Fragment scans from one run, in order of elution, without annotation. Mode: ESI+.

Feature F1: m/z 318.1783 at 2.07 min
70.066 (21)  120.085 (18)
125.074 (14)  153.104 (20)
181.103 (13)  227.122 (49)
244.166 (14)  254.133 (13)
255.114 (15)  300.175 (100)

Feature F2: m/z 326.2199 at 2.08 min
70.067 (11)  86.101 (5)
116.073 (11)  146.034 (4)
183.152 (14)  190.036 (7)
213.127 (100)  214.129 (8)
215.137 (7)  229.152 (5)

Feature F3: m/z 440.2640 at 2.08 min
116.070 (21)  171.077 (23)
183.154 (28)  196.065 (22)
211.148 (31)  212.104 (100)
213.099 (23)  230.116 (37)
327.175 (26)  328.170 (21)

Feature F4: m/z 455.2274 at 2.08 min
167.089 (9)  169.139 (9)
181.098 (6)  195.080 (9)
211.149 (12)  213.085 (9)
215.142 (100)  216.141 (11)
241.083 (16)  292.139 (8)

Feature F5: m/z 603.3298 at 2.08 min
147.079 (12)  169.136 (8)
197.129 (26)  227.102 (10)
233.131 (6)  244.132 (100)
245.137 (7)  342.180 (7)
360.198 (7)  407.194 (11)

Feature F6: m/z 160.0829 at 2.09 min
77.045 (44)  78.047 (18)
90.049 (20)  91.057 (39)
92.060 (20)  115.058 (43)
117.060 (100)  130.070 (18)
145.063 (22)  158.061 (18)

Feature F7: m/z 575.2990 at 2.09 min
120.084 (18)  126.058 (25)
217.133 (100)  226.120 (18)
244.126 (20)  245.130 (72)
331.161 (70)  428.213 (63)
429.215 (20)  470.240 (17)

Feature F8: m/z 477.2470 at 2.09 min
151.066 (14)  157.095 (19)
169.129 (19)  214.053 (12)
229.161 (70)  230.165 (12)
237.124 (61)  263.073 (15)
279.144 (16)  378.127 (100)

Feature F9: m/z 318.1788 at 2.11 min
84.082 (17)  120.083 (23)
147.116 (13)  153.105 (25)
181.101 (16)  217.133 (14)
227.123 (29)  244.170 (22)
300.173 (100)  301.175 (18)

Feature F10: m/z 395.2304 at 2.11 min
70.065 (23)  110.075 (68)
155.098 (56)  217.120 (47)
221.108 (34)  245.119 (32)
248.123 (21)  249.100 (52)
266.128 (100)  267.124 (17)

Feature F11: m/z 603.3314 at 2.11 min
136.079 (6)  147.077 (9)
169.137 (9)  197.131 (12)
227.109 (5)  233.132 (7)
244.133 (100)  245.136 (12)
261.130 (9)  407.197 (12)

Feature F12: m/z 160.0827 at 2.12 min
78.041 (100)  94.067 (38)
105.069 (35)  115.055 (39)
117.059 (87)  130.065 (40)
131.077 (32)  132.048 (38)
142.069 (30)  145.052 (33)

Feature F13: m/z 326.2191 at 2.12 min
116.073 (26)  146.030 (51)
183.154 (100)  190.035 (28)
208.111 (51)  213.128 (54)
215.144 (26)  229.158 (42)
276.179 (30)  322.174 (20)

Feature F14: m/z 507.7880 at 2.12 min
110.074 (30)  191.086 (29)
217.122 (94)  237.120 (33)
266.127 (43)  314.172 (100)
345.171 (29)  363.183 (26)
474.206 (30)  491.231 (25)

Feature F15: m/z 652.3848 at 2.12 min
208.108 (12)  211.149 (6)
217.122 (27)  314.174 (100)
315.179 (13)  321.193 (10)
322.177 (8)  339.206 (16)
391.234 (5)  634.357 (9)

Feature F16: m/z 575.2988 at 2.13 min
120.084 (26)  197.126 (17)
199.073 (18)  216.098 (21)
217.133 (72)  245.125 (71)
314.135 (29)  323.173 (31)
331.162 (69)  428.216 (100)

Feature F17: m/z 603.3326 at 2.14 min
136.078 (5)  147.078 (13)
169.138 (11)  197.132 (14)
233.130 (6)  244.134 (100)
245.135 (9)  261.128 (6)
360.194 (6)  407.196 (7)

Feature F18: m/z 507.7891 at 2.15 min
155.095 (28)  191.088 (19)
217.121 (100)  266.128 (30)
314.173 (63)  328.175 (20)
346.160 (25)  363.179 (42)
473.232 (18)  474.208 (26)

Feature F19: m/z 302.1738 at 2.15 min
70.069 (40)  72.082 (29)
84.048 (62)  130.053 (25)
136.077 (88)  169.135 (100)
197.129 (46)  227.108 (41)
233.127 (57)  244.133 (56)

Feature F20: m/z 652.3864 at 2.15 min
208.111 (15)  209.098 (7)
217.121 (34)  226.121 (7)
314.174 (100)  315.176 (13)
321.192 (10)  322.179 (11)
339.206 (14)  634.355 (15)

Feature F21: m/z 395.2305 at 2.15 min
70.068 (25)  110.074 (81)
155.097 (100)  199.109 (19)
217.123 (64)  235.121 (26)
249.100 (53)  266.125 (75)
300.152 (26)  314.174 (37)

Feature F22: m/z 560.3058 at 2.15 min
86.099 (6)  168.075 (4)
199.111 (9)  203.107 (39)
217.121 (100)  218.123 (12)
231.101 (58)  232.108 (9)
245.114 (14)  330.204 (7)

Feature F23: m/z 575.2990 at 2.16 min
120.085 (33)  197.130 (15)
203.104 (17)  217.133 (97)
226.122 (34)  244.127 (39)
245.132 (57)  314.144 (24)
331.160 (53)  428.210 (100)

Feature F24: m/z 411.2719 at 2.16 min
70.069 (8)  72.084 (11)
84.083 (8)  171.153 (28)
197.132 (10)  213.128 (100)
214.120 (8)  239.088 (9)
299.082 (9)  340.128 (8)

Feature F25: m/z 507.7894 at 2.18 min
110.074 (27)  217.122 (100)
218.124 (16)  266.129 (25)
314.177 (57)  315.176 (19)
328.188 (17)  346.157 (16)
363.180 (36)  474.210 (36)

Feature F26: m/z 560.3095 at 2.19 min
70.067 (11)  86.099 (20)
140.073 (19)  168.068 (12)
185.093 (12)  203.106 (100)
217.123 (83)  218.122 (7)
231.102 (45)  245.117 (8)

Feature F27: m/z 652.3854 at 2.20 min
208.111 (12)  209.101 (6)
217.122 (32)  226.118 (6)
276.175 (8)  314.174 (100)
315.176 (10)  322.178 (10)
339.207 (10)  634.361 (6)

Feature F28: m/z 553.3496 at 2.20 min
147.079 (9)  183.150 (12)
211.148 (36)  212.106 (12)
227.106 (4)  229.157 (5)
244.132 (100)  245.135 (8)
310.217 (6)  343.202 (5)

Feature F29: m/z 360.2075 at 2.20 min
70.069 (17)  71.065 (9)
86.100 (35)  147.097 (9)
166.095 (9)  180.122 (10)
229.155 (100)  230.154 (17)
244.137 (9)  247.128 (16)

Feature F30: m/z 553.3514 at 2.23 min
147.080 (12)  169.136 (2)
183.152 (11)  211.147 (22)
212.154 (3)  227.109 (3)
244.132 (100)  245.135 (8)
310.218 (4)  343.196 (2)

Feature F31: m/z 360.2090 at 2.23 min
70.069 (27)  86.058 (11)
104.052 (12)  125.076 (16)
229.158 (100)  230.163 (14)
231.114 (10)  241.123 (9)
312.130 (11)  321.204 (9)

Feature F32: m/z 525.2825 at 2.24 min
86.099 (4)  130.053 (9)
147.081 (22)  183.154 (4)
227.114 (9)  244.133 (100)
245.139 (14)  314.181 (5)
394.159 (5)  523.203 (5)

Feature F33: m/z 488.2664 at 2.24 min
70.069 (16)  120.086 (26)
147.081 (13)  180.113 (12)
213.126 (14)  217.138 (42)
243.136 (31)  244.134 (100)
245.126 (49)  341.183 (51)

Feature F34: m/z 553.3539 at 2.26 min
147.079 (12)  169.137 (3)
183.152 (11)  211.148 (25)
212.148 (4)  227.107 (5)
244.134 (100)  245.135 (10)
310.215 (4)

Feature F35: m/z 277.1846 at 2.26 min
70.067 (43)  86.099 (41)
98.061 (23)  130.053 (20)
147.080 (39)  169.136 (45)
183.151 (69)  211.147 (100)
227.109 (20)  244.137 (32)

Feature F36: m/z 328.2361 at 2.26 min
70.066 (11)  169.139 (9)
183.152 (9)  191.040 (5)
215.143 (100)  216.145 (10)
223.084 (5)  226.122 (6)
229.157 (14)  230.160 (5)

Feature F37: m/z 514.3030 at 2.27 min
155.084 (41)  169.137 (16)
187.073 (19)  197.134 (16)
243.137 (30)  244.133 (13)
284.126 (100)  302.134 (20)
415.217 (70)  416.224 (22)

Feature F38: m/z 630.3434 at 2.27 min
129.104 (8)  147.079 (10)
227.098 (4)  240.132 (6)
244.131 (100)  245.129 (11)
387.203 (6)  391.204 (7)
456.255 (4)  484.251 (4)

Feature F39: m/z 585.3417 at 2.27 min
115.090 (22)  183.152 (22)
198.130 (24)  211.146 (17)
226.123 (100)  339.204 (17)
355.162 (41)  357.178 (23)
455.216 (17)  472.240 (68)

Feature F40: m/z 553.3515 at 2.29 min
147.079 (9)  183.152 (11)
197.135 (3)  211.146 (21)
212.141 (4)  227.104 (3)
229.157 (4)  244.133 (100)
245.134 (9)  310.216 (5)

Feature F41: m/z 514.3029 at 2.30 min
70.066 (16)  155.082 (52)
159.075 (14)  169.133 (17)
197.134 (31)  243.138 (17)
284.126 (100)  285.137 (16)
383.195 (12)  415.221 (63)

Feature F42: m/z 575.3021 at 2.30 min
120.084 (21)  216.101 (12)
217.137 (80)  218.138 (13)
226.122 (15)  234.110 (13)
245.132 (55)  331.163 (53)
428.214 (100)  429.214 (12)

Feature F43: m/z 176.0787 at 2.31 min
92.048 (6)  116.050 (4)
120.049 (7)  130.068 (21)
131.073 (4)  158.060 (9)
159.071 (100)  160.073 (17)
162.059 (4)  176.076 (12)

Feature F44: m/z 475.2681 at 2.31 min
116.071 (40)  136.077 (78)
169.135 (69)  197.131 (98)
229.152 (16)  233.131 (100)
261.127 (93)  279.138 (35)
360.194 (21)  376.187 (19)

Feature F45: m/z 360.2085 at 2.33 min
70.066 (11)  104.055 (8)
181.101 (5)  183.153 (5)
201.106 (3)  217.135 (3)
229.157 (100)  230.159 (13)
231.161 (3)  312.199 (3)

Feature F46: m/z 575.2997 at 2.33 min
120.086 (26)  216.099 (21)
217.135 (79)  226.123 (31)
245.132 (61)  314.140 (17)
323.171 (18)  331.163 (54)
428.214 (100)  429.220 (21)

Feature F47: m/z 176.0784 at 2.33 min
84.077 (8)  92.051 (10)
120.046 (37)  130.069 (24)
133.055 (8)  146.063 (7)
158.060 (8)  159.070 (100)
160.080 (8)  174.095 (24)

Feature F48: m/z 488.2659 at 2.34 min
120.084 (21)  147.078 (14)
195.111 (9)  217.135 (50)
218.140 (10)  233.127 (10)
244.131 (100)  245.128 (29)
341.184 (56)  342.190 (8)

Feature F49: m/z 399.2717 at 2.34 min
70.067 (27)  120.087 (8)
143.119 (12)  155.087 (8)
175.093 (8)  183.152 (8)
229.155 (100)  230.163 (17)
256.197 (8)  266.127 (10)

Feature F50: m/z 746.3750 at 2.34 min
195.076 (17)  217.137 (49)
218.133 (22)  226.161 (21)
244.170 (100)  259.071 (21)
292.127 (16)  534.255 (14)
682.368 (20)  746.365 (25)

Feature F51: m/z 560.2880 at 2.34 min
120.084 (4)  141.104 (12)
169.100 (28)  217.135 (9)
227.108 (3)  245.117 (100)
246.121 (11)  247.119 (3)
316.168 (7)  392.180 (8)

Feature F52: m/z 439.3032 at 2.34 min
70.067 (18)  183.151 (63)
184.146 (19)  200.145 (13)
211.147 (100)  212.152 (15)
213.126 (71)  229.157 (72)
326.210 (55)  343.192 (14)

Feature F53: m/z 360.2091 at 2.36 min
70.068 (15)  104.055 (9)
181.099 (8)  183.152 (5)
201.105 (3)  211.148 (2)
213.127 (3)  229.158 (100)
230.160 (15)  231.162 (3)

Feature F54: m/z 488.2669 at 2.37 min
120.084 (21)  147.079 (11)
148.078 (10)  217.138 (79)
218.138 (10)  244.132 (100)
245.128 (43)  261.129 (12)
341.183 (82)  342.190 (11)

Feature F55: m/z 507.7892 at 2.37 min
155.095 (17)  181.102 (14)
217.120 (100)  237.122 (21)
266.126 (22)  314.174 (35)
346.163 (14)  363.177 (34)
473.228 (15)  474.208 (34)

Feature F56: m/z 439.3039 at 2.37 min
70.067 (23)  116.070 (23)
183.151 (95)  211.146 (100)
213.127 (23)  217.121 (15)
229.156 (81)  230.165 (15)
326.210 (89)  327.208 (15)

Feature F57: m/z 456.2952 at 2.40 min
197.131 (47)  198.129 (53)
226.121 (100)  227.129 (24)
242.152 (82)  243.139 (69)
260.164 (45)  340.189 (28)
357.216 (94)  360.197 (24)

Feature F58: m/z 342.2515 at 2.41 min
70.068 (31)  86.099 (13)
147.112 (4)  183.157 (18)
197.171 (4)  199.019 (5)
229.158 (100)  230.164 (24)
250.107 (4)  302.166 (4)

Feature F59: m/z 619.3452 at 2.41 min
120.082 (17)  147.115 (19)
201.110 (14)  217.133 (25)
226.150 (23)  229.105 (29)
244.169 (100)  245.133 (29)
376.167 (34)  391.236 (26)

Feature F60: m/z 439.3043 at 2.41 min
70.067 (11)  86.098 (20)
183.152 (91)  184.151 (12)
211.147 (100)  212.150 (13)
213.128 (11)  229.156 (95)
326.207 (70)  327.213 (12)

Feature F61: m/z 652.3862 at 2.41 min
197.126 (17)  208.112 (13)
209.097 (14)  217.122 (31)
244.134 (34)  314.175 (100)
315.172 (19)  339.202 (19)
427.254 (14)  634.351 (18)

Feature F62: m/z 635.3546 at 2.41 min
70.069 (8)  211.144 (13)
217.128 (12)  229.147 (6)
244.130 (13)  245.110 (7)
253.123 (7)  314.173 (100)
315.171 (6)  341.184 (24)

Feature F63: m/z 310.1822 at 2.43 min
70.066 (29)  84.082 (22)
120.084 (26)  130.088 (17)
147.116 (40)  217.136 (51)
226.159 (25)  244.169 (100)
245.168 (14)  300.174 (17)

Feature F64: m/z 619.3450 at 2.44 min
147.116 (14)  217.139 (8)
226.158 (9)  229.116 (7)
244.169 (100)  245.158 (11)
358.155 (8)  376.170 (24)
391.242 (12)  488.280 (11)

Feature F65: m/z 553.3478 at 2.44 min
183.151 (13)  211.144 (13)
212.106 (27)  229.157 (100)
244.131 (14)  309.149 (19)
325.191 (27)  326.181 (12)
343.195 (14)  440.255 (24)

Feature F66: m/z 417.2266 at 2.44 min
70.067 (9)  116.074 (7)
120.084 (23)  127.088 (66)
155.085 (100)  217.135 (12)
244.171 (11)  245.135 (10)
274.154 (7)  302.151 (9)

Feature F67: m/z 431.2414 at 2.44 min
70.063 (46)  104.052 (28)
120.082 (33)  141.105 (73)
169.102 (71)  217.137 (100)
244.165 (88)  245.135 (85)
391.246 (29)  392.244 (33)

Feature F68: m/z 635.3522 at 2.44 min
116.077 (7)  181.098 (7)
185.092 (8)  196.069 (8)
213.129 (7)  217.124 (41)
244.131 (11)  296.163 (9)
314.173 (100)  315.176 (22)

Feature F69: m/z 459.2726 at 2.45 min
169.136 (29)  197.132 (20)
213.120 (9)  227.116 (7)
243.140 (17)  263.144 (100)
264.143 (10)  281.107 (11)
360.195 (63)  361.196 (9)

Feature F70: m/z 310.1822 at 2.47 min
70.069 (26)  84.081 (13)
104.054 (18)  130.089 (15)
147.115 (63)  209.129 (15)
217.137 (42)  244.171 (100)
245.136 (13)  300.178 (18)

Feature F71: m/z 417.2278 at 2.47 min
70.065 (6)  116.071 (17)
120.084 (9)  127.090 (54)
155.085 (100)  217.136 (12)
244.165 (6)  245.134 (6)
263.140 (8)  302.154 (8)

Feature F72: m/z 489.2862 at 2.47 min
116.073 (17)  136.079 (45)
183.152 (83)  211.147 (100)
233.131 (89)  234.136 (19)
245.130 (26)  261.126 (78)
279.137 (39)  376.185 (24)

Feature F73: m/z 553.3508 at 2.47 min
183.152 (19)  184.112 (10)
211.149 (26)  212.107 (42)
229.157 (100)  309.149 (17)
325.187 (25)  326.182 (10)
343.197 (13)  440.250 (17)

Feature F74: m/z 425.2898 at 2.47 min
70.067 (10)  86.099 (17)
116.073 (10)  169.136 (54)
183.151 (58)  197.132 (67)
211.148 (100)  212.151 (16)
215.146 (11)  312.194 (11)

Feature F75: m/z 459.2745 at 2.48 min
70.064 (10)  169.138 (25)
197.130 (28)  242.145 (5)
245.136 (6)  263.141 (100)
264.147 (16)  279.144 (5)
360.192 (69)  361.190 (13)

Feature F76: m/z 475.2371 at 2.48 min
153.070 (8)  159.082 (5)
171.085 (13)  183.152 (8)
200.181 (5)  212.103 (5)
213.081 (6)  219.076 (17)
229.158 (100)  230.162 (11)

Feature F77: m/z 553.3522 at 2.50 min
167.084 (8)  183.151 (10)
211.147 (19)  212.107 (38)
229.158 (100)  230.160 (9)
309.150 (17)  325.190 (27)
343.199 (9)  440.252 (23)

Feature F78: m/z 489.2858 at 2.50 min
116.072 (20)  136.078 (51)
183.152 (72)  211.146 (100)
233.131 (93)  234.134 (15)
261.125 (66)  263.142 (15)
279.139 (34)  376.189 (24)

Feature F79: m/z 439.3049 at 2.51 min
70.069 (6)  86.097 (11)
98.062 (7)  183.150 (61)
211.146 (62)  212.148 (6)
229.158 (100)  230.159 (12)
326.210 (62)  327.210 (19)

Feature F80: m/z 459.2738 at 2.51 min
70.065 (8)  126.060 (3)
169.136 (30)  195.114 (10)
197.132 (21)  263.142 (100)
264.147 (13)  265.149 (4)
360.195 (72)  361.195 (16)

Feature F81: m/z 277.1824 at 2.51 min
70.068 (32)  86.098 (51)
125.075 (40)  139.084 (21)
167.082 (100)  183.150 (55)
184.111 (38)  195.078 (58)
212.105 (99)  229.156 (35)

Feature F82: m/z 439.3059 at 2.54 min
70.068 (10)  86.098 (10)
98.064 (8)  183.153 (56)
184.155 (7)  211.146 (42)
229.158 (100)  230.159 (18)
326.211 (81)  327.215 (15)

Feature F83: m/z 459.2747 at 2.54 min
70.066 (9)  98.063 (4)
169.136 (25)  170.140 (3)
195.120 (7)  197.130 (12)
263.142 (100)  264.145 (17)
360.193 (62)  361.197 (10)

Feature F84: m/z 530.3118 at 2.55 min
127.090 (23)  217.138 (45)
229.159 (100)  230.159 (51)
245.128 (19)  252.131 (18)
286.176 (48)  302.152 (22)
371.207 (32)  383.228 (24)

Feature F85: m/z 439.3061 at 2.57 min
86.098 (10)  98.062 (12)
126.058 (7)  183.152 (43)
195.115 (6)  211.148 (35)
229.158 (100)  230.161 (8)
326.211 (75)  327.216 (9)

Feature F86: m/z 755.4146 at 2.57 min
184.111 (10)  195.077 (9)
212.106 (51)  229.158 (100)
230.161 (9)  316.153 (7)
343.203 (7)  423.228 (7)
440.251 (65)  441.252 (18)

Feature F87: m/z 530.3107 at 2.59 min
70.069 (10)  120.090 (11)
127.087 (11)  155.083 (32)
217.134 (12)  229.157 (100)
230.161 (13)  231.163 (13)
245.129 (21)  286.181 (12)

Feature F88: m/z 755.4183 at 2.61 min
167.084 (10)  184.111 (12)
212.107 (63)  229.158 (100)
230.161 (11)  309.150 (7)
316.155 (8)  343.200 (7)
440.253 (79)  441.252 (12)

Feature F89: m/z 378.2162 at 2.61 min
86.097 (39)  120.086 (34)
157.065 (42)  175.080 (25)
184.112 (29)  201.124 (32)
203.069 (41)  212.106 (62)
229.156 (100)  263.138 (28)

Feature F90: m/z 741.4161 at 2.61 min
155.083 (18)  183.152 (28)
217.135 (16)  230.118 (100)
337.226 (39)  365.220 (34)
484.290 (55)  512.289 (58)
513.288 (17)  594.330 (16)

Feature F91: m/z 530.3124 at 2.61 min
127.090 (13)  155.084 (22)
217.136 (9)  229.156 (100)
230.160 (9)  246.134 (6)
284.132 (6)  302.156 (7)
365.225 (6)  383.234 (17)

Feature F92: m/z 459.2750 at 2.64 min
70.067 (10)  167.114 (5)
169.137 (27)  170.135 (4)
195.113 (6)  197.131 (13)
263.142 (100)  264.151 (5)
360.194 (56)  361.198 (11)

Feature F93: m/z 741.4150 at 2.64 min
155.083 (19)  183.149 (21)
230.117 (100)  231.116 (13)
337.228 (27)  365.223 (13)
371.207 (14)  484.290 (43)
512.288 (47)  513.293 (15)

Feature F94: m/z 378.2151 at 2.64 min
70.068 (20)  115.049 (7)
120.084 (9)  121.086 (16)
130.050 (7)  173.125 (8)
228.090 (8)  229.156 (100)
230.158 (9)  244.171 (8)

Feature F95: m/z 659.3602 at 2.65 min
169.101 (35)  183.151 (14)
199.113 (21)  227.108 (30)
228.110 (21)  229.121 (23)
245.115 (12)  247.130 (28)
316.171 (16)  344.181 (100)

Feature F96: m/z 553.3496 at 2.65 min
183.151 (7)  200.140 (17)
201.121 (19)  212.105 (7)
213.117 (7)  229.156 (72)
230.160 (15)  326.207 (100)
327.220 (9)  328.203 (9)

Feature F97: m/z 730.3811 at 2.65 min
147.116 (6)  217.134 (25)
226.159 (12)  243.080 (5)
244.169 (100)  245.163 (5)
340.135 (19)  391.224 (6)
459.215 (6)  488.288 (8)

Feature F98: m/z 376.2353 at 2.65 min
86.097 (15)  120.082 (22)
121.077 (13)  183.145 (20)
217.148 (8)  229.156 (100)
230.161 (10)  244.131 (10)
263.150 (12)  325.179 (8)

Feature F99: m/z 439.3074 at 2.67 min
70.067 (7)  86.098 (11)
116.073 (10)  183.153 (98)
184.154 (7)  211.148 (100)
212.149 (11)  229.157 (19)
324.228 (5)  326.210 (11)

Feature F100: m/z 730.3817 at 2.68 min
129.106 (5)  147.116 (6)
167.084 (4)  217.136 (20)
226.157 (14)  244.169 (100)
245.163 (7)  340.137 (14)
459.205 (6)  488.285 (11)

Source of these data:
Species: Pseudomonas aeruginosa
Mass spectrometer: microTOF LC
Study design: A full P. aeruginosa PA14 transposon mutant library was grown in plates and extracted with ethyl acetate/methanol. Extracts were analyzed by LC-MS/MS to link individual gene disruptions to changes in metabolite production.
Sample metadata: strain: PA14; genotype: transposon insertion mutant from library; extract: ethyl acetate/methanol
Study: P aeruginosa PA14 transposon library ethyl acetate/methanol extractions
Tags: proteomics
MassIVE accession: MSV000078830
